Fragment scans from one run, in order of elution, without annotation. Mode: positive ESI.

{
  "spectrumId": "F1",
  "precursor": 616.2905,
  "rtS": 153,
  "msms": [[217.120,22.56],[289.948,18.74],[393.965,14.26],[455.988,33.67],[477.993,12.77],[540.008,100.00],[558.026,17.58]]
}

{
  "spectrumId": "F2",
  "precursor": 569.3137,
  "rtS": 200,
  "msms": [[86.095,2.70],[185.166,2.20],[213.163,3.07],[245.113,11.17],[569.317,100.00]]
}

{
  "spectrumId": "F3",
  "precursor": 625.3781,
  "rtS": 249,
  "msms": [[477.990,4.41],[540.006,10.46],[622.028,100.00],[623.032,23.35]]
}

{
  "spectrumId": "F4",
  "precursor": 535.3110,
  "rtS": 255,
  "msms": [[535.309,100.00]]
}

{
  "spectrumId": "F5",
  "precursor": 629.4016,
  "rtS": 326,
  "msms": [[629.335,9.67],[629.403,100.00]]
}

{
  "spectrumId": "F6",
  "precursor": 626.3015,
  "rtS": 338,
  "msms": [[478.999,5.58],[539.255,4.06],[541.006,12.78],[558.288,4.23],[559.025,5.34],[575.289,13.98],[585.277,4.20],[593.308,10.01],[603.284,6.07],[622.039,4.32],[623.031,100.00],[624.038,34.06]]
}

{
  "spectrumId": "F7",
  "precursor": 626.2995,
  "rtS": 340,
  "msms": [[477.992,4.87],[541.010,14.34],[559.020,5.84],[603.285,4.76],[622.023,4.60],[623.032,100.00],[624.034,35.52]]
}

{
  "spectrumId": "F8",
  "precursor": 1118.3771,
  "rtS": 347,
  "msms": [[497.363,66.89],[498.364,19.91],[499.357,4.18],[644.009,100.00],[645.014,15.84],[646.004,4.18]]
}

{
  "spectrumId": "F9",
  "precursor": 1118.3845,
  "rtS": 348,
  "msms": [[497.361,67.29],[498.363,15.20],[499.364,5.38],[644.009,100.00],[645.013,8.89]]
}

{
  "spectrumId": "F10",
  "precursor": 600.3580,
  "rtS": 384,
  "msms": [[140.067,4.39],[559.330,23.88],[560.337,12.10],[577.263,4.12],[577.344,100.00],[578.350,25.44],[579.341,7.98],[595.351,31.79],[596.358,5.83]]
}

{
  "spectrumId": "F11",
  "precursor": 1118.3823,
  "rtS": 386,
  "msms": [[497.358,62.35],[498.364,25.07],[644.016,100.00],[645.017,19.12],[646.015,5.38]]
}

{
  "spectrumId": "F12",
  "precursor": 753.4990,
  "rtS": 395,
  "msms": [[753.498,100.00]]
}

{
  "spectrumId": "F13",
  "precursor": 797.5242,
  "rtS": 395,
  "msms": [[797.524,100.00]]
}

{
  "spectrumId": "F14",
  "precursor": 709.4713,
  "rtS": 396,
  "msms": [[269.210,0.92],[709.471,100.00]]
}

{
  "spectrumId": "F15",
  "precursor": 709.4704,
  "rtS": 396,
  "msms": [[709.473,100.00],[709.594,0.67]]
}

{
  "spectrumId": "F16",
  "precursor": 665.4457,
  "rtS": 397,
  "msms": [[665.447,100.00]]
}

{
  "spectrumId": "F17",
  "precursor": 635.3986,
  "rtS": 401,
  "msms": [[298.933,5.37],[355.217,23.12],[635.398,100.00]]
}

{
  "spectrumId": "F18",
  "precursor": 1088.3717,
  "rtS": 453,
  "msms": [[467.352,57.42],[468.352,18.91],[469.368,8.44],[643.923,4.95],[644.010,100.00],[645.015,11.55]]
}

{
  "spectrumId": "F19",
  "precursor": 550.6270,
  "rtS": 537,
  "msms": [[550.627,100.00]]
}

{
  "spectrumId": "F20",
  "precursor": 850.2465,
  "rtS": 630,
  "msms": [[147.064,7.97],[223.063,19.76],[281.052,11.96],[285.010,17.72],[299.064,26.90],[341.017,11.85],[355.068,100.00],[356.072,36.08],[357.071,14.89],[359.028,23.60],[360.030,12.38],[371.100,24.23],[372.103,8.60],[373.101,9.65],[429.093,16.15],[430.088,10.33],[445.116,17.31],[446.118,10.70]]
}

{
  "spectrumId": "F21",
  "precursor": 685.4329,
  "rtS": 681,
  "msms": [[685.434,100.00],[685.572,3.37]]
}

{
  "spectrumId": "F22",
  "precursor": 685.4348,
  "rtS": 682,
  "msms": [[559.519,1.06],[685.437,100.00]]
}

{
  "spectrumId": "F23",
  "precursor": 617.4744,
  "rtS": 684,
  "msms": [[393.975,5.80],[413.972,6.51],[416.969,5.29],[540.005,18.69],[559.519,100.00],[560.521,33.79],[561.518,4.91],[615.584,8.80]]
}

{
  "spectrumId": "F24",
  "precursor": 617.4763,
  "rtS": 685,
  "msms": [[287.950,6.08],[331.962,5.60],[393.973,12.78],[475.995,6.77],[477.987,7.81],[540.004,27.56],[558.012,11.13],[559.516,100.00],[560.520,44.02],[561.523,10.30],[615.570,7.81]]
}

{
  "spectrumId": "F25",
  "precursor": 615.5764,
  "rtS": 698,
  "msms": [[90.977,5.46],[615.580,100.00]]
}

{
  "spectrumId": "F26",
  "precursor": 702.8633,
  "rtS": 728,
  "msms": [[90.976,4.90],[158.964,19.34],[226.951,100.00],[294.936,4.54],[362.927,17.85],[430.914,8.34]]
}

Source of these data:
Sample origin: Mus musculus
Mass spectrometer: maXis
Preparation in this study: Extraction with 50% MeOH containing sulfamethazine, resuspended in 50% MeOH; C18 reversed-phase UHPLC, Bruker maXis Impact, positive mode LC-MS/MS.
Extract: 50% methanol
Latitude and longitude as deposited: 34.15 N, 118.14 W
Treatment: DREADD stimulation
Method: C18 UHPLC maXis positive
Time: post-injection day 9
Genotype: TH-Cre
Material: fecal pellet
Dataset: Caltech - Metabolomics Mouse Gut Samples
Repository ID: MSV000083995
